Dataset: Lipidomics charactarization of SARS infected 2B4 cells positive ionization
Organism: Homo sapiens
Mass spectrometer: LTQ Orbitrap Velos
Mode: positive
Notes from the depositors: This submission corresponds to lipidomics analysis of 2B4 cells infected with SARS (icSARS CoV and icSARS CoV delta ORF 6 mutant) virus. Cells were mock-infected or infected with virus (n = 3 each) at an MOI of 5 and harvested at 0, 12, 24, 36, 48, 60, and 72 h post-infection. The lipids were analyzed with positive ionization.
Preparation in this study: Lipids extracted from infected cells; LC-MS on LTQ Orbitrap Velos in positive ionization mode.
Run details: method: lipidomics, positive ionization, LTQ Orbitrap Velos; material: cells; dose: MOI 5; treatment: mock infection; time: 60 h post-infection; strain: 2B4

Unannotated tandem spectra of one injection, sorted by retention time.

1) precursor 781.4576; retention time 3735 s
mz,intensity
183.9971,8
339.9777,15
389.3859,40
392.3568,10
407.3981,100
656.7249,12
721.5366,20
722.5905,14
763.8508,14
764.5101,22

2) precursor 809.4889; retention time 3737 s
mz,intensity
184.0792,11
340.0049,12
417.4646,44
435.4588,100
537.5544,4
538.5554,2
749.6017,13
750.6234,7
791.9480,6
792.5690,12

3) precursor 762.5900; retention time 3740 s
mz,intensity
184.0180,100
185.0004,24
186.0129,8
378.3332,1
577.5699,36
621.6342,10

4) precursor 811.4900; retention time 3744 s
mz,intensity
184.0038,37
417.4357,48
418.4345,40
419.4555,40
435.4474,100
436.4561,100
437.4662,88
630.6758,33
751.5803,49
794.5474,33

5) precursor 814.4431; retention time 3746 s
mz,intensity
184.0488,42
339.2926,16
392.3198,29
420.3688,13
423.4225,13
476.4463,100
629.6321,43
795.8578,6
796.7541,24
797.7925,7

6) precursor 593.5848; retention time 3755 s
mz,intensity
141.0881,29
155.1276,31
169.1624,26
197.2307,35
211.1327,30
281.2772,61
297.2596,39
309.3783,39
319.3293,55
337.3272,100

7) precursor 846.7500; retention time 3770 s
mz,intensity
184.0151,100
185.0030,11
549.5440,4
575.5219,7
661.6590,21
705.6987,4
731.5846,3
787.6542,3
827.8351,8
828.7915,11

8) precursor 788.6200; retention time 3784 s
mz,intensity
184.0135,100
184.9400,6
364.2295,3
392.2759,3
476.3960,11
603.5880,48
647.7284,6
729.5735,2
770.6132,4
771.5979,2

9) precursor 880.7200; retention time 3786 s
mz,intensity
184.0210,100
286.9659,13
579.6671,15
607.6973,17
621.5958,13
739.7339,26
793.6235,12
821.7051,31
837.7096,35
863.7596,6

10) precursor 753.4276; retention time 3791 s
mz,intensity
340.0541,19
361.3878,61
362.2680,28
364.3324,16
365.2771,16
379.3734,86
392.3084,100
393.2765,97
735.6820,62
736.5112,29

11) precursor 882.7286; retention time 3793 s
mz,intensity
184.0332,100
283.0146,6
287.0414,7
622.6200,18
623.5657,7
741.7486,10
795.6283,14
823.6919,10
839.7477,8
864.8903,8

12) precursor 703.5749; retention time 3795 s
mz,intensity
184.0498,100
339.3383,2
340.3592,3
364.2313,11
365.2737,9
605.7175,1
685.6378,20
686.6732,1

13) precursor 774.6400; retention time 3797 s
mz,intensity
184.0238,100
184.9099,5
385.3446,4
390.2793,13
589.6749,5
633.6286,14
731.5529,18
732.5920,3
756.6823,5
758.6433,2

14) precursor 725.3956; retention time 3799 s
mz,intensity
339.9334,14
351.3165,48
362.2784,17
364.2289,68
365.2278,54
627.6490,18
666.5220,100
706.7487,16
707.7054,46
708.4919,22

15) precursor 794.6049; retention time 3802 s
mz,intensity
184.0020,100
495.4616,12
521.4974,22
523.4785,60
535.4803,16
549.5109,25
551.5122,11
653.5519,76
735.5482,31
738.6580,9

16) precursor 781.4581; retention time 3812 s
mz,intensity
339.9644,18
389.3755,52
392.2792,19
407.3995,100
509.4885,36
510.4847,27
721.5289,41
722.5148,32
763.7829,22
764.6086,31

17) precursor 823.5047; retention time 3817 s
mz,intensity
184.0356,19
340.0285,13
431.4865,53
449.4882,100
523.5319,9
549.5570,17
550.5601,11
551.5517,23
552.5399,10
806.3106,23

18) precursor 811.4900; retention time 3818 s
mz,intensity
184.0426,100
437.4747,40
537.5167,40
538.5468,37
626.5717,28
630.6812,77
631.6763,51
648.6957,33
751.5925,92
752.6757,60

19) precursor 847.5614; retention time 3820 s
mz,intensity
184.0017,30
321.9739,17
473.5315,31
474.5309,66
491.5402,49
492.5327,100
549.5160,22
575.5349,17
577.5916,35
831.6858,16

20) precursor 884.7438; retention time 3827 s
mz,intensity
184.0413,100
282.9680,18
601.4998,5
603.6598,8
624.5274,10
625.5856,14
743.7887,7
825.6884,7
866.8531,6
867.6940,8

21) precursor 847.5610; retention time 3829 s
mz,intensity
184.0055,63
185.0074,12
321.9453,14
473.5341,64
491.5302,100
575.4912,9
662.6370,10
828.8571,10
829.7396,8
830.5934,10

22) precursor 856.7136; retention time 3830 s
mz,intensity
184.0036,100
537.5770,6
581.6462,4
715.7147,5
769.5984,15
770.5183,4
796.6069,4
797.6755,5
838.8387,4
839.8083,6

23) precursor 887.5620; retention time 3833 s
mz,intensity
184.0731,44
185.0764,7
203.0517,3
265.0086,3
283.0185,100
341.3025,4
385.8412,2
605.5502,13
627.5334,2
825.8098,2

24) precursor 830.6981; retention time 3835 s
mz,intensity
184.0495,100
521.5498,3
559.5479,4
573.5187,3
575.5520,10
668.7488,8
689.7405,74
771.5924,7
812.5788,3
813.8120,5

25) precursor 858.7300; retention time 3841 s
mz,intensity
184.0208,100
184.9576,8
283.0029,13
577.5349,5
599.5402,5
673.6905,8
696.7723,6
717.7518,65
771.6285,6
841.7300,9

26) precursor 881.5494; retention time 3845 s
mz,intensity
184.0298,6
286.9436,2
455.2062,3
507.5744,100
621.6458,7
713.5499,2
821.7211,12
822.7343,8
862.8698,2
864.5339,75

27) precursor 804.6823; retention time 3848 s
mz,intensity
184.0565,100
522.6318,7
533.5302,16
547.5435,11
549.5538,5
605.6208,34
619.7693,7
745.5828,7
786.8444,8
787.7890,6

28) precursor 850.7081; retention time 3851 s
mz,intensity
549.5197,13
551.5485,66
563.5674,13
577.5695,100
579.6615,30
709.6750,16
791.7263,22
815.7131,16
832.4658,18
833.8012,60

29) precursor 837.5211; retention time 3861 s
mz,intensity
319.2939,2
339.9932,12
347.4297,2
361.3948,2
445.5032,58
462.8668,4
463.5168,100
652.6394,4
778.7880,4
820.4208,12

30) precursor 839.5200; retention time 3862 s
mz,intensity
445.4948,35
446.5037,30
447.4897,46
463.4983,78
464.5180,58
465.4842,100
654.5749,35
779.7590,28
780.6920,36
822.6287,17

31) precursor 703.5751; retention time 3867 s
mz,intensity
183.9983,100
339.2757,3
340.3239,3
364.2570,9
365.2628,8
605.4562,2
685.6544,20

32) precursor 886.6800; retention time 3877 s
mz,intensity
282.9788,90
626.5806,100
855.7469,66
856.8217,67

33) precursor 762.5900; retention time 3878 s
mz,intensity
184.0076,100
185.0115,23
186.0026,9
378.2766,3
385.2809,1
577.5720,49
621.6529,4
744.7734,2

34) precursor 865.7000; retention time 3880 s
mz,intensity
95.0857,4
109.1011,4
123.1169,3
184.0732,5
197.0807,99
198.0840,36
199.0859,6
682.6467,10
834.6774,4
865.6968,100

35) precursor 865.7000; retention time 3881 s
mz,intensity
197.0208,100
198.0269,36
509.3835,21
669.7149,35
681.7322,21
783.7266,39
806.6988,74
833.8123,86
834.7234,26
847.8184,61

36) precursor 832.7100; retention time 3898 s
mz,intensity
184.0353,100
533.5038,5
535.4959,6
547.5977,11
561.5228,24
575.5644,6
691.7855,8
706.5634,8
773.5822,7
815.7663,10

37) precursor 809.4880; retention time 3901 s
mz,intensity
184.0157,47
417.4495,35
435.4581,91
535.5234,40
536.5430,36
537.5590,77
538.5513,67
549.5380,32
749.5608,100
750.5635,70

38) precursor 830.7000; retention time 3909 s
mz,intensity
184.0113,100
509.5004,10
563.6097,5
577.5218,4
668.7324,10
689.7205,48
771.5763,8
812.6237,4
813.7507,8
830.7030,7

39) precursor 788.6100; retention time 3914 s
mz,intensity
184.0147,100
184.9928,5
392.3078,2
524.4851,2
603.5975,69
647.6558,5
729.5384,9
745.5408,4
770.6504,3
771.5813,2

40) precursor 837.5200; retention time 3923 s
mz,intensity
339.9655,12
445.4644,55
463.4836,100
537.5304,5
565.5445,6
652.5856,26
777.6954,8
778.6650,33
819.9684,6
820.5919,10

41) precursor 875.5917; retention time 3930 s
mz,intensity
321.9430,11
501.5563,72
519.5947,100
546.4838,8
576.6000,7
618.5309,14
621.5518,7
646.5551,13
690.6985,7
858.7125,14

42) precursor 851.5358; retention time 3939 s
mz,intensity
459.5361,61
477.5101,98
551.5673,76
552.5596,36
577.5773,100
578.5635,68
579.5735,39
792.7219,25
833.6294,45
834.6905,32

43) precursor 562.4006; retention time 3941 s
mz,intensity
93.0704,33
95.0855,100
97.1015,43
107.0848,40
109.1011,47
121.1009,53
154.0172,34
403.1396,30
412.7247,35
456.1751,30

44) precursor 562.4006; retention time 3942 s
mz,intensity
255.2653,12
264.2441,10
279.3352,15
312.2398,11
326.3591,15
502.3304,19
526.5729,10
527.4669,19
544.5056,100
545.4728,49

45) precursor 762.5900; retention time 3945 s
mz,intensity
184.0223,100
184.9929,26
186.0202,9
378.2592,3
385.3348,1
577.5899,69
621.7023,5
719.5345,2
744.7369,2
745.7152,1

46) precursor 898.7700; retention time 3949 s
mz,intensity
550.5682,25
551.5436,23
576.5819,14
577.5863,17
598.5705,11
599.5742,14
625.5938,14
627.5894,13
653.6198,12
881.8445,100

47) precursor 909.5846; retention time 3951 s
mz,intensity
95.0854,2
184.0726,7
203.0516,2
265.0076,5
283.0185,100
286.9897,19
304.9992,2
341.3048,8
627.5330,6
649.5148,13

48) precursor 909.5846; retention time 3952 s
mz,intensity
282.9665,19
286.9454,4
535.5761,10
563.5966,5
564.5554,8
627.4928,9
649.5497,100
650.4840,3
667.5964,3
892.6686,13

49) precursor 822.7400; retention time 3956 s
mz,intensity
521.5147,34
522.5170,91
523.5247,86
549.5495,52
550.5447,88
551.5497,100
576.5544,52
577.5567,66
605.5902,17
805.7916,42

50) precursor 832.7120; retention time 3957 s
mz,intensity
184.0375,100
533.5227,8
535.5014,8
547.5557,10
559.5436,9
561.5283,25
575.5500,12
577.5755,7
773.5732,7
815.7882,17

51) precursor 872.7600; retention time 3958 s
mz,intensity
524.5383,15
550.5520,23
551.5367,22
573.5421,41
575.5781,21
599.5659,18
601.5906,31
603.6098,22
627.5765,19
855.8336,100

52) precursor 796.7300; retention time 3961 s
mz,intensity
496.5270,55
497.5173,49
522.5281,38
523.5372,60
524.5411,27
525.5596,27
550.5748,75
551.5779,100
579.6023,27
779.7949,23

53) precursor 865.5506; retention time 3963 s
mz,intensity
339.9899,11
463.2875,3
473.5427,64
491.5212,100
509.1563,5
780.6744,3
783.7118,3
806.7985,10
847.7123,5
848.5939,10

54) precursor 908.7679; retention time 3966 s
mz,intensity
95.0853,8
184.0729,100
235.2077,5
283.0189,21
286.9898,10
357.0912,6
563.5015,22
651.8967,5
832.0571,5
908.7635,11

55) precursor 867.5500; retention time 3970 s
mz,intensity
339.9842,12
341.9720,14
473.5344,52
475.5527,61
491.5803,84
492.5231,45
493.5255,100
782.6386,58
808.7361,31
850.6783,26

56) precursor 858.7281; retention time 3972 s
mz,intensity
184.0434,100
283.0032,12
549.5553,7
559.5122,6
577.5941,18
585.5483,8
589.5778,8
599.5605,9
603.6016,12
841.8173,26

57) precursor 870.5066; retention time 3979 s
mz,intensity
285.1779,6
313.2751,9
523.5062,43
549.5421,51
551.5252,75
597.5303,44
599.6357,9
625.5583,21
835.8514,6
853.7970,100

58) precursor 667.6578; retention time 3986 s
mz,intensity
283.1974,64
309.2529,36
310.3734,71
311.2835,45
543.5743,94
544.6089,60
611.5056,40
649.5698,100
650.6404,63
658.9575,45

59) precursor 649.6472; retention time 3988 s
mz,intensity
169.1365,37
197.1724,36
225.2047,36
239.2386,60
267.3183,34
297.2590,60
337.3562,59
375.3970,83
393.4122,100
631.6923,45

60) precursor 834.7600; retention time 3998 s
mz,intensity
184.0197,8
521.5115,10
535.5229,100
549.5203,91
561.5333,24
563.5339,59
575.5576,24
589.5624,69
603.5848,7
817.7998,29

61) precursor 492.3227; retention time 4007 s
mz,intensity
410.4514,2
418.3527,2
432.3170,2
435.3343,2
436.3872,32
457.9120,2
474.3959,25
475.3187,100
483.3756,8
484.2476,3

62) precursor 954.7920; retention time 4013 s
mz,intensity
351.2443,7
604.6566,6
609.5759,40
625.5865,28
626.5828,69
650.5754,7
671.5646,51
672.6416,100
697.5702,42
937.8412,29

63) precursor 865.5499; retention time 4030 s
mz,intensity
339.9368,12
473.5046,54
491.5283,100
583.5435,15
585.6107,8
597.5615,10
609.6057,14
806.7395,12
847.7218,13
848.6740,10

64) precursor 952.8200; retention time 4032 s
mz,intensity
313.2398,2
314.2490,2
603.5848,9
604.5992,23
605.6026,23
651.5914,8
652.5965,31
653.6069,37
917.8530,5
935.8948,100

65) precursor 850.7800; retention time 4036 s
mz,intensity
549.5523,38
550.5427,100
551.5316,88
576.5396,15
577.5714,33
578.5591,20
579.5832,19
604.5897,37
605.5842,38
833.8181,25

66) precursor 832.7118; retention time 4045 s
mz,intensity
184.0146,100
549.5255,23
550.5480,29
575.5383,30
576.5523,18
578.5833,10
603.5913,33
604.5888,25
813.8091,11
814.7916,9

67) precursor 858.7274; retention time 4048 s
mz,intensity
184.0420,99
282.9940,24
575.5732,100
576.5616,92
577.5519,15
601.5934,16
603.5913,59
604.5945,52
839.8461,26
840.8312,23

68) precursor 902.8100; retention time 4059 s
mz,intensity
577.6586,4
578.6039,6
579.5654,4
601.5892,19
602.5757,73
603.5813,100
604.6046,31
605.5995,32
867.8522,11
885.8702,97

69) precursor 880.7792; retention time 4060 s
mz,intensity
535.5294,39
597.5326,100
598.5358,65
599.5344,27
600.5498,15
623.5446,40
624.5450,19
625.5662,39
626.5634,29
863.8076,20

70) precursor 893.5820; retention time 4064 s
mz,intensity
319.3237,2
339.9556,12
361.4366,1
403.4040,2
501.5540,77
519.5576,100
520.1614,4
636.5817,2
875.9790,3
876.6186,7

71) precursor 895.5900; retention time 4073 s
mz,intensity
340.0016,11
501.5728,53
502.5775,38
503.6068,67
519.5999,68
520.6100,55
521.6008,100
612.5906,8
877.9651,11
878.7639,17

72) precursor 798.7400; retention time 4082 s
mz,intensity
459.2365,2
496.4902,4
497.5501,4
523.5208,28
524.5162,92
525.5005,100
526.4928,2
551.5380,12
552.5387,53
553.5436,68

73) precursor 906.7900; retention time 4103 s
mz,intensity
184.0730,100
229.2568,15
282.7559,16
283.0201,19
373.7787,15
376.1963,16
628.5317,24
650.5117,43
659.6859,15
799.8667,17

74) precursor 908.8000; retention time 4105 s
mz,intensity
579.7429,14
580.6856,24
625.6561,25
626.6061,52
648.6419,15
649.6889,15
651.6992,19
890.7551,17
891.9081,34
908.7944,100

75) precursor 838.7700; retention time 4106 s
mz,intensity
538.5676,46
539.5903,41
551.5980,28
552.5833,39
553.5804,35
563.5963,30
564.5833,90
565.5804,100
578.6147,33
579.5923,35

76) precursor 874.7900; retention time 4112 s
mz,intensity
551.5430,59
573.5386,32
575.5567,88
577.5755,47
579.5858,19
601.5767,100
603.5709,46
605.6021,43
839.8146,23
857.8113,79

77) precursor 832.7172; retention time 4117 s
mz,intensity
184.0165,100
535.5359,21
559.5979,10
561.5582,22
573.6396,5
575.6015,5
587.6364,8
706.5493,7
773.6035,5
815.7924,35

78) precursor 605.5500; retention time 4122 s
mz,intensity
95.0855,100
97.1011,59
109.1010,67
111.1167,28
121.1011,54
123.1166,28
135.1166,53
149.1322,26
265.2521,26
605.5450,74

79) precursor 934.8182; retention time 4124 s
mz,intensity
589.6911,100
625.6045,15
626.6193,29
630.6116,15
650.5629,24
651.6628,74
652.6559,74
674.6788,32
916.8837,14
917.9370,86

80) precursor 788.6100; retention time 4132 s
mz,intensity
184.0373,100
184.9745,6
186.0437,2
460.1775,3
603.6050,44
647.6876,3
729.5327,3
745.6450,1
770.5320,5
771.6262,4

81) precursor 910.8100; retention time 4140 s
mz,intensity
282.9801,23
580.7175,16
626.6284,34
627.5757,23
628.5512,28
649.7215,19
650.5859,100
654.6940,20
893.7709,16
910.8211,96

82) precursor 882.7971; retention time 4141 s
mz,intensity
537.5707,8
577.5992,10
578.5936,6
597.5740,6
599.5814,100
600.5666,58
603.6188,5
625.5795,54
626.5797,31
627.6020,5

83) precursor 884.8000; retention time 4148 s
mz,intensity
154.0214,6
184.0730,100
214.2270,4
239.8316,6
283.0179,10
385.8547,7
466.1505,7
529.3372,5
533.3563,6

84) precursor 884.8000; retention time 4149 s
mz,intensity
537.5632,27
538.5819,62
539.5980,56
599.5871,18
600.5446,32
601.6429,51
602.5779,17
626.6014,32
627.6018,57
867.8732,100

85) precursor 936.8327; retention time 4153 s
mz,intensity
589.5886,24
606.7101,12
637.5957,20
651.6854,12
652.7216,18
653.6906,13
654.7100,19
676.6445,34
919.2078,24
919.9949,100

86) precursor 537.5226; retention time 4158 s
mz,intensity
225.1958,36
263.3076,15
281.2532,100
282.1877,27
297.3212,21
504.2262,33
505.1386,13
519.5619,58
520.2382,92
521.1451,45

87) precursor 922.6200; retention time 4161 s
mz,intensity
339.9567,8
529.5853,18
530.6053,81
547.6956,25
548.6113,100
625.6298,22
626.5992,15
639.5764,38
640.5645,25
905.6451,13

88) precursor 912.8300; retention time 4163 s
mz,intensity
282.9914,28
553.5615,16
606.7003,22
627.6283,52
628.6606,83
629.7637,16
630.6546,29
652.5909,99
894.8475,100
895.9526,73

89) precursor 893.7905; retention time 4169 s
mz,intensity
313.2665,14
563.5905,100
592.6014,8
593.6170,12
594.6182,9
611.6155,46
651.6085,25
653.6006,16
875.8698,8
876.8777,7

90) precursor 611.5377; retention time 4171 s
mz,intensity
225.2170,28
263.2663,20
281.2214,85
295.2445,100
355.1415,34
356.0923,45
357.1282,20
369.3103,92
371.3350,38
593.7889,30

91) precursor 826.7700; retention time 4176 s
mz,intensity
523.5320,4
524.5338,11
525.5352,11
551.6078,31
552.5728,100
553.5304,100
554.1653,4
579.5993,2
580.6000,9
581.6049,10

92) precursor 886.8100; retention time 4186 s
mz,intensity
184.0729,100
185.0772,6
222.1573,3
260.0056,2
283.0182,28
296.8212,3
331.3186,3
384.4233,3
564.8618,3
798.6671,3

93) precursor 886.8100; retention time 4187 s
mz,intensity
282.9958,9
537.5297,8
538.5752,23
539.5709,21
587.6856,8
612.6176,10
613.6844,13
627.5800,7
868.8419,6
869.8492,100

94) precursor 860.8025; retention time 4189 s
mz,intensity
127.0694,2
184.0731,100
185.0768,19
186.0757,5
207.9989,3
236.0288,5
259.1883,3
283.0184,25
284.0215,5
578.5217,4

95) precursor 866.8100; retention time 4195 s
mz,intensity
564.5991,37
565.5737,55
566.5830,67
567.5797,68
578.5880,60
579.5934,76
581.6037,28
592.5947,80
593.6045,100
849.8553,28

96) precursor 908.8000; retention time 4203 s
mz,intensity
578.6876,53
579.7043,41
580.5942,60
606.5928,56
607.6392,98
608.6476,100
609.6127,56
623.5779,32
635.7462,35
891.8916,71

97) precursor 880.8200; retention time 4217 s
mz,intensity
552.5829,22
577.5876,20
578.6000,66
579.5973,87
580.6058,49
581.5942,50
605.6555,21
606.6291,81
607.6147,100
863.8648,20

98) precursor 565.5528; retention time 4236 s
mz,intensity
141.1429,22
169.2063,23
225.1786,28
239.2379,50
253.2496,69
281.2451,92
291.3099,36
297.2526,24
309.2834,100
548.4713,30

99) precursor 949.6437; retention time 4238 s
mz,intensity
339.9736,10
557.6368,100
575.6226,95
617.7039,4
625.6274,6
639.4784,7
645.7169,3
653.6770,8
667.5892,23
932.6647,9

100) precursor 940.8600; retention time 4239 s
mz,intensity
591.7547,9
592.7093,16
593.6776,14
613.6995,12
641.6600,9
655.7795,15
656.7769,20
659.6447,21
922.9275,22
923.9121,100

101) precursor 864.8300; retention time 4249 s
mz,intensity
551.6126,10
563.5652,36
564.6102,18
565.5803,75
577.5877,53
579.6161,23
590.6324,14
591.5960,100
605.6854,9
847.8232,44

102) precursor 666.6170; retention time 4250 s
mz,intensity
283.3125,39
309.2459,40
311.2934,36
312.3259,13
369.3058,41
542.5969,32
609.5132,16
610.4566,100
648.6121,92
649.5707,32

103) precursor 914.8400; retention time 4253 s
mz,intensity
565.8049,26
587.6762,22
608.7928,23
630.7036,70
631.6536,20
632.6793,21
654.7127,50
659.7448,17
896.9601,78
897.9637,100

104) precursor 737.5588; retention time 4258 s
mz,intensity
184.0730,15
221.1192,14
263.2738,100
475.3562,46
519.3784,19
601.6440,30
613.5621,27
663.6267,22
719.8761,63
720.8126,13

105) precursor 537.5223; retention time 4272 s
mz,intensity
127.1235,15
141.1487,17
155.0891,25
169.1611,16
225.2185,37
239.2420,16
263.3120,27
281.2595,100
297.2860,31
520.1156,51

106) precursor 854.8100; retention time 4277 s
mz,intensity
551.6047,28
552.5906,76
553.5508,57
554.1552,3
579.6316,32
580.6107,100
581.5845,84
582.2196,3
608.6400,2
609.6542,2

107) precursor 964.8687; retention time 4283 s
mz,intensity
598.5930,17
619.6879,100
625.6252,20
626.6616,33
654.7440,21
679.7274,20
681.6284,24
682.7321,73
708.6962,23
947.9781,81

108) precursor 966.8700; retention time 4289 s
mz,intensity
313.2837,9
619.7700,26
620.6808,33
621.7076,40
636.7510,19
667.6895,10
881.7073,9
931.9817,8
949.1041,16
949.9210,100

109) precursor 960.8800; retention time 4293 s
mz,intensity
604.6099,20
605.6604,29
606.7110,18
633.7158,21
658.7316,27
659.6608,39
660.6891,56
661.7427,62
687.7256,41
944.0161,100

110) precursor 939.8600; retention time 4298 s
mz,intensity
593.7021,34
594.7526,40
626.5751,34
627.6564,43
628.8102,38
654.6566,51
655.7316,51
656.7140,56
657.7350,100
923.0151,60

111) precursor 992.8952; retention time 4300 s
mz,intensity
308.3102,3
645.7465,26
651.6888,3
657.7518,3
691.7087,3
693.7172,5
754.6160,3
907.7322,2
974.8232,12
976.0096,100

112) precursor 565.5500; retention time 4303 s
mz,intensity
141.0561,19
155.2047,25
169.0930,26
239.2572,28
253.2354,35
281.2816,43
291.3385,20
297.2522,41
309.2550,100
547.5427,21

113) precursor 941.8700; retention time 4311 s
mz,intensity
594.6858,20
657.8730,20
659.8310,28
681.6431,15
685.5771,34
897.9213,14
923.5291,16
924.2127,47
924.9332,100
925.9355,14

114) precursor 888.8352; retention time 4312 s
mz,intensity
145.1017,6
152.9220,6
184.0728,31
283.0182,100
284.0209,10
387.0423,6
397.4872,7
591.3830,6
606.5494,21
677.2201,6

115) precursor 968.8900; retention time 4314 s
mz,intensity
619.8547,20
620.7455,18
621.7702,31
639.8785,14
683.7838,19
687.7906,13
716.9039,15
883.7831,14
950.6924,24
951.9123,100

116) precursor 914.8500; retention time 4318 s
mz,intensity
283.1326,43
628.6208,66
629.6484,100
630.6331,98
632.7345,59
654.7058,62
657.7178,29
658.7551,41
896.7222,34
898.0015,78

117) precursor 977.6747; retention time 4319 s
mz,intensity
319.3680,3
340.0500,12
347.4239,4
361.3883,3
501.4924,3
585.6918,97
603.6658,100
604.3813,4
695.8239,6
960.7076,8

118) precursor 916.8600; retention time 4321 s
mz,intensity
309.3326,12
603.7068,7
604.6224,6
617.6705,25
632.6600,12
660.7188,13
877.2337,8
899.1135,12
899.8717,17
916.8735,100
